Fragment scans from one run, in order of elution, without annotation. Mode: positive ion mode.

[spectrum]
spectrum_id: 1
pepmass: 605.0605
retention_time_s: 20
M/Z | intensity
:-: | :-:
244.8327 | 4
312.9330 | 3
328.9229 | 12
336.0513 | 2
338.0466 | 5
340.0478 | 3
365.0724 | 3
411.0339 | 10
413.0213 | 100
431.0335 | 8
446.0463 | 3
490.9959 | 6
509.0117 | 36
527.0239 | 10
544.8906 | 4
544.9598 | 2

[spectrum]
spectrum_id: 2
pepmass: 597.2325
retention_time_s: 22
M/Z | intensity
:-: | :-:
104.9925 | 8
186.9939 | 47
268.1473 | 3
268.1614 | 1
268.9982 | 100
269.0444 | 3
270.7703 | 1
319.0201 | 2
321.0095 | 2
350.9999 | 8
416.8570 | 2
433.0046 | 72
433.0994 | 1
479.0255 | 2
515.0059 | 49
515.0593 | 1
597.2357 | 18

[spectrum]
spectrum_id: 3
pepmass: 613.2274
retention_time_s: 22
M/Z | intensity
:-: | :-:
104.9931 | 3
120.9654 | 8
186.9946 | 11
189.1001 | 2
202.9690 | 36
203.0670 | 1
229.0975 | 1
268.9971 | 25
276.8988 | 2
284.0784 | 1
284.9714 | 100
287.1399 | 2
292.8829 | 2
294.8620 | 1
307.0259 | 1
313.1183 | 1
319.0150 | 1
325.1153 | 7
350.9989 | 4
366.9762 | 14
367.0713 | 3
373.0516 | 1
433.0039 | 15
433.0712 | 2
448.9767 | 79
493.1853 | 1
513.2123 | 10
514.8309 | 2
515.0096 | 14
515.0485 | 1
530.9196 | 4
530.9830 | 54
531.0577 | 2
531.0967 | 1
577.0240 | 2
613.2291 | 17

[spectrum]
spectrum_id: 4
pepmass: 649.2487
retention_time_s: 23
M/Z | intensity
:-: | :-:
206.9873 | 6
220.9365 | 4
231.1160 | 2
283.1185 | 4
289.0816 | 3
299.1375 | 18
301.1159 | 14
302.9429 | 4
303.0348 | 2
310.8491 | 3
315.1279 | 6
319.0133 | 5
319.1319 | 3
319.1457 | 4
331.1295 | 7
341.1134 | 6
349.1367 | 4
370.9873 | 5
387.0900 | 6
392.9010 | 2
427.1585 | 4
453.1505 | 2
469.1421 | 9
482.9327 | 3
484.9715 | 3
513.2040 | 5
531.2154 | 4
550.8378 | 2
550.9551 | 6
551.0215 | 3
551.1649 | 5
588.9446 | 3
589.2060 | 4
613.2161 | 2
631.2374 | 7
649.2460 | 100

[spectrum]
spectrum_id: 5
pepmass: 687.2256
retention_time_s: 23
M/Z | intensity
:-: | :-:
136.9416 | 25
212.9691 | 20
218.9421 | 29
234.9165 | 27
292.8735 | 24
294.8724 | 33
294.9551 | 18
308.8484 | 15
316.9179 | 36
318.9240 | 22
319.0151 | 70
326.9615 | 13
332.9040 | 16
334.8913 | 24
339.0750 | 18
392.9079 | 67
392.9600 | 36
408.9174 | 32
408.9839 | 14
409.0202 | 14
409.0620 | 16
425.0229 | 22
483.1297 | 61
490.8240 | 62
490.9349 | 50
496.9988 | 20
586.8104 | 17
588.8005 | 100
588.8710 | 30
588.9104 | 21
588.9583 | 21
588.9703 | 13
589.0148 | 21
589.2672 | 13
626.9926 | 22
669.2018 | 79

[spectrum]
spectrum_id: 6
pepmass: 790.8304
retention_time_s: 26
M/Z | intensity
:-: | :-:
136.9394 | 16
176.8747 | 5
218.9423 | 23
234.9178 | 43
300.9429 | 8
300.9616 | 5
316.9197 | 91
332.8940 | 66
334.8943 | 4
396.7962 | 4
398.9234 | 24
414.8949 | 51
414.9627 | 3
430.8734 | 9
496.8995 | 67
496.9673 | 2
512.7912 | 3
512.8730 | 70
512.9810 | 2
528.8481 | 9
594.7938 | 6
594.8749 | 81
610.8047 | 2
610.8517 | 75
613.9691 | 2
626.8192 | 3
626.8364 | 5
648.8998 | 2
692.6932 | 2
692.7211 | 2
692.7612 | 5
692.7893 | 3
692.8573 | 45
692.9444 | 2
692.9810 | 2
790.8297 | 100

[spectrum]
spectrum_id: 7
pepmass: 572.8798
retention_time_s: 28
M/Z | intensity
:-: | :-:
136.9378 | 40
136.9733 | 18
160.9022 | 2
176.8697 | 47
178.8747 | 4
180.9684 | 12
234.9181 | 4
234.9440 | 33
278.9482 | 18
294.9204 | 9
332.8918 | 4
332.9319 | 41
332.9553 | 5
376.8481 | 11
376.9125 | 8
376.9301 | 21
392.9047 | 100
474.8708 | 10
474.9000 | 22
510.8333 | 15
572.8868 | 17

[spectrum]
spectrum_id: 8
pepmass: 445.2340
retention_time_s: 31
M/Z | intensity
:-: | :-:
59.0639 | 43
133.1008 | 1
147.1319 | 1
157.0988 | 2
167.0827 | 2
171.1144 | 1
195.0357 | 3
238.1714 | 1
251.1149 | 1
253.1940 | 7
271.2036 | 14
299.1383 | 2
384.9672 | 1
427.0070 | 1
427.2781 | 3
427.2971 | 1
445.2312 | 100

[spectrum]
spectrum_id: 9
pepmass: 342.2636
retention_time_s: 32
M/Z | intensity
:-: | :-:
57.0356 | 1
60.0837 | 2
83.0888 | 1
85.0302 | 19
144.1009 | 1
181.1608 | 2
283.1898 | 11
307.2237 | 1
342.2637 | 100

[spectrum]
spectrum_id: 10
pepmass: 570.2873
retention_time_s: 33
M/Z | intensity
:-: | :-:
116.9681 | 14
134.9786 | 2
152.9888 | 1
195.0363 | 100
376.2608 | 2
570.2875 | 66

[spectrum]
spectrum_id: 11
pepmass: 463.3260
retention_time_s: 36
M/Z | intensity
:-: | :-:
88.0778 | 10
195.0331 | 12
295.9865 | 3
376.2580 | 100
376.2829 | 4
384.9663 | 23
444.9846 | 23
445.3254 | 25
463.3275 | 91

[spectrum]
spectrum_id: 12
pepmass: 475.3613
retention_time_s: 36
M/Z | intensity
:-: | :-:
59.0635 | 4
99.0921 | 2
100.1139 | 7
195.0365 | 1
253.1973 | 2
275.1697 | 3
289.1828 | 2
292.1982 | 1
293.1901 | 5
302.1864 | 1
375.0685 | 1
376.2610 | 79
414.2065 | 2
415.2117 | 27
416.2099 | 1
434.1701 | 4
475.3653 | 100

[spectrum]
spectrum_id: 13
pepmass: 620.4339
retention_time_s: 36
M/Z | intensity
:-: | :-:
99.0782 | 3
185.1298 | 5
227.1763 | 5
245.1614 | 2
245.1857 | 100
620.4374 | 48

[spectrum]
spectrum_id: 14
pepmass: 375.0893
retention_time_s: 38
M/Z | intensity
:-: | :-:
105.0345 | 7
146.8710 | 9
149.0632 | 15
209.1255 | 3
216.9511 | 3
217.0161 | 13
225.0865 | 5
232.9856 | 25
240.0876 | 11
256.9610 | 35
271.9951 | 12
275.1659 | 12
275.1916 | 6
283.1056 | 17
293.0034 | 21
293.1897 | 18
301.1239 | 3
302.1888 | 16
314.9870 | 100
332.9982 | 29
334.0311 | 3
357.0530 | 3

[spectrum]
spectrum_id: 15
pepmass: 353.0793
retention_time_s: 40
M/Z | intensity
:-: | :-:
146.8742 | 6
148.8913 | 8
156.0760 | 1
171.0779 | 2
195.0377 | 3
211.1006 | 2
232.9171 | 1
232.9827 | 35
233.0043 | 1
250.9818 | 2
251.0008 | 2
282.1771 | 1
293.0020 | 38
335.1935 | 2
353.0807 | 100

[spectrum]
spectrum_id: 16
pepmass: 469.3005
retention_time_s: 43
M/Z | intensity
:-: | :-:
195.0367 | 66
390.9741 | 74
409.2299 | 19
425.2351 | 19
451.2631 | 80
451.2916 | 100

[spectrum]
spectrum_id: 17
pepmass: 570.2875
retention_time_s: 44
M/Z | intensity
:-: | :-:
116.9681 | 12
134.9780 | 3
152.9886 | 2
195.0357 | 100
376.2609 | 2
570.2880 | 76

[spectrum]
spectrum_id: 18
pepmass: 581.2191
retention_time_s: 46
M/Z | intensity
:-: | :-:
116.9684 | 11
134.9781 | 2
152.9890 | 1
195.0354 | 100
253.0960 | 2
295.1091 | 5
371.0504 | 1
463.2123 | 2
519.2336 | 1
537.2459 | 3
581.2258 | 77

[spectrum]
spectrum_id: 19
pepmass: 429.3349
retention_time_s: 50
M/Z | intensity
:-: | :-:
59.0676 | 4
59.0754 | 1
60.0858 | 1
83.0504 | 10
116.9682 | 1
129.0657 | 3
175.0168 | 9
192.8923 | 4
195.0339 | 16
227.0428 | 6
235.0575 | 1
235.0716 | 6
257.0569 | 18
313.1193 | 100
331.1356 | 3
369.1823 | 100
371.0494 | 9

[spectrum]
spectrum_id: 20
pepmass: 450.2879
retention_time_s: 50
M/Z | intensity
:-: | :-:
59.0640 | 1
195.0351 | 4
233.9818 | 8
337.0235 | 49
338.0234 | 36
393.0901 | 30
394.0950 | 100
394.1144 | 19
433.1457 | 11
450.2897 | 57

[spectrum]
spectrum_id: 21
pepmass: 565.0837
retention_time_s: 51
M/Z | intensity
:-: | :-:
116.9688 | 4
195.0362 | 23
226.8986 | 1
268.9486 | 4
310.9936 | 7
329.0081 | 15
353.0424 | 4
371.0521 | 100
371.0847 | 2
509.2096 | 2
565.0814 | 7

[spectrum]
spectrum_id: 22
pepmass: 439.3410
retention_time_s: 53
M/Z | intensity
:-: | :-:
129.0679 | 5
303.2321 | 16
375.3228 | 17
403.3258 | 63
421.3250 | 100

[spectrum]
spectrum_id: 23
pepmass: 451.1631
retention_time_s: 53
M/Z | intensity
:-: | :-:
55.0609 | 1
83.0523 | 3
117.0140 | 1
147.0252 | 2
147.1355 | 1
165.0317 | 4
175.0150 | 15
181.0275 | 1
231.0849 | 2
257.0965 | 2
275.0685 | 3
275.0810 | 2
321.0271 | 6
321.0368 | 2
331.1312 | 28
331.1608 | 4
339.0393 | 5
377.0927 | 21
387.1948 | 24
390.9768 | 4
395.1059 | 42
433.1544 | 8
433.1826 | 4
451.1664 | 100

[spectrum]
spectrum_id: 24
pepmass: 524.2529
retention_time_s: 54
M/Z | intensity
:-: | :-:
165.0312 | 1
175.0144 | 2
275.0717 | 2
321.0276 | 1
331.1294 | 13
377.0909 | 3
387.1917 | 7
395.1001 | 16
433.1535 | 7
449.7531 | 2
451.1635 | 100
507.2280 | 7
524.2490 | 9

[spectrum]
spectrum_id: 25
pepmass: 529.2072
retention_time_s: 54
M/Z | intensity
:-: | :-:
195.0397 | 2
409.1732 | 16
471.1824 | 3
473.1446 | 100
529.2090 | 31

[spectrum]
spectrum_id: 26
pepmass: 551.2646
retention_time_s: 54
M/Z | intensity
:-: | :-:
59.0647 | 13
59.0734 | 3
357.0430 | 3
450.1508 | 3
551.2661 | 100

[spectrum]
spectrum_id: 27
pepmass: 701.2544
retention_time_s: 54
M/Z | intensity
:-: | :-:
116.9677 | 7
134.9819 | 2
152.9882 | 1
194.9623 | 1
195.0360 | 68
195.0992 | 1
433.1512 | 1
451.1639 | 9
641.3076 | 2
645.1940 | 10
645.2115 | 2
645.2251 | 1
701.2559 | 100

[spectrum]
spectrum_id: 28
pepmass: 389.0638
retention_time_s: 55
M/Z | intensity
:-: | :-:
116.9685 | 36
134.9791 | 4
152.9882 | 3
195.0357 | 100
329.0080 | 2
371.0542 | 16
389.0663 | 4

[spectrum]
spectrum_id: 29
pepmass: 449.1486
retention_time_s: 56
M/Z | intensity
:-: | :-:
57.0741 | 1
83.0560 | 2
116.9686 | 6
163.0157 | 4
175.0149 | 3
187.0156 | 1
195.0357 | 3
244.8255 | 2
255.0002 | 5
260.9922 | 5
273.0082 | 2
330.9264 | 2
337.0239 | 52
393.0875 | 100
431.0181 | 2
449.1498 | 63

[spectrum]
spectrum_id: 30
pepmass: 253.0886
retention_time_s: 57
M/Z | intensity
:-: | :-:
59.0637 | 37
88.9388 | 3
92.9316 | 1
114.9526 | 3
116.9683 | 78
134.9795 | 7
152.9908 | 5
165.0541 | 2
195.0355 | 100
211.1204 | 1
253.0864 | 11

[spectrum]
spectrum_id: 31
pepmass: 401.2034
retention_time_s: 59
M/Z | intensity
:-: | :-:
59.0650 | 100
59.0812 | 13
243.0961 | 10
289.0658 | 11
296.9803 | 51
298.9850 | 11
301.1340 | 17
341.0928 | 84
383.0203 | 6

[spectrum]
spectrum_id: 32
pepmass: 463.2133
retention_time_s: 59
M/Z | intensity
:-: | :-:
59.0664 | 22
195.0356 | 16
342.0140 | 4
433.1831 | 8
463.2137 | 100

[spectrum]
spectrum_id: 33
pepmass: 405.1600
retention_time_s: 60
M/Z | intensity
:-: | :-:
116.9657 | 10
119.0264 | 3
152.9901 | 6
175.0130 | 18
195.0337 | 20
227.0473 | 6
293.0406 | 23
349.0963 | 100
387.0513 | 12
405.1615 | 49

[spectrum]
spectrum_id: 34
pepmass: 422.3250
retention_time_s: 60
M/Z | intensity
:-: | :-:
67.0562 | 1
81.0685 | 2
83.0535 | 1
85.0291 | 5
85.0412 | 2
95.0848 | 2
149.0181 | 2
149.0947 | 2
175.0141 | 7
195.0340 | 3
293.0360 | 11
321.1398 | 2
349.0931 | 37
377.2557 | 4
405.1605 | 43
422.3282 | 100

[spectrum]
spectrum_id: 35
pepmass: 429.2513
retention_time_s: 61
M/Z | intensity
:-: | :-:
59.0630 | 30
116.9724 | 8
128.9674 | 6
136.0678 | 12
147.1137 | 6
195.0360 | 51
235.0711 | 20
310.9897 | 5
369.9211 | 5
371.0536 | 83
429.2485 | 100

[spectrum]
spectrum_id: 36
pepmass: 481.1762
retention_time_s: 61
M/Z | intensity
:-: | :-:
83.0506 | 1
112.9997 | 2
175.0118 | 9
181.0246 | 8
195.0400 | 21
227.0461 | 2
283.1031 | 5
313.1178 | 11
369.1833 | 13
423.7559 | 1
425.1082 | 67
481.1762 | 100

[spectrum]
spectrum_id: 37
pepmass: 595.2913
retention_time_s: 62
M/Z | intensity
:-: | :-:
59.0634 | 8
59.0770 | 2
59.0815 | 2
401.1935 | 34
491.2577 | 3
535.1846 | 3
539.2225 | 16
595.2933 | 100

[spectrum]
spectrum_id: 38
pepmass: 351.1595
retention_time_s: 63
M/Z | intensity
:-: | :-:
127.0841 | 1
133.0295 | 10
133.0506 | 1
165.0883 | 3
191.0825 | 4
193.0644 | 60
202.0798 | 5
203.0902 | 8
218.0734 | 2
219.0786 | 5
221.0930 | 11
231.0788 | 17
232.9797 | 4
233.0586 | 17
233.1016 | 3
249.0925 | 2
259.0720 | 13
262.0651 | 2
277.0873 | 100
295.0978 | 4
351.1566 | 21

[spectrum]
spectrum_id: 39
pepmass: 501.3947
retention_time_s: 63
M/Z | intensity
:-: | :-:
69.0719 | 1
95.1000 | 1
116.9717 | 1
117.0114 | 1
121.1031 | 2
147.0171 | 2
170.1000 | 1
175.0131 | 2
195.0349 | 6
233.1550 | 2
265.2259 | 2
313.0730 | 8
359.2579 | 1
360.2600 | 25
389.1006 | 1
391.2977 | 5
393.2968 | 1
419.2293 | 4
441.1175 | 4
441.1916 | 4
445.1436 | 5
445.1642 | 28
465.3731 | 31
466.3504 | 3
483.3761 | 6
483.4117 | 1
501.3896 | 100

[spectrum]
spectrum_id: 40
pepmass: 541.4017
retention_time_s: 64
M/Z | intensity
:-: | :-:
87.1044 | 4
181.0234 | 6
195.0401 | 13
195.0548 | 7
314.9938 | 9
347.2127 | 5
347.2469 | 17
425.1099 | 74
481.1776 | 100
481.2069 | 35
481.3035 | 6
482.2284 | 53
482.2680 | 3
539.6644 | 12

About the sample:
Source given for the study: Homo sapiens/Rattus norvegicus
Study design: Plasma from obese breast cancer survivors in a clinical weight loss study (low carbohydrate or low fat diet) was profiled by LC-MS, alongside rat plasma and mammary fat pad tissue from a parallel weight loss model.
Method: QTOF positive mode
Data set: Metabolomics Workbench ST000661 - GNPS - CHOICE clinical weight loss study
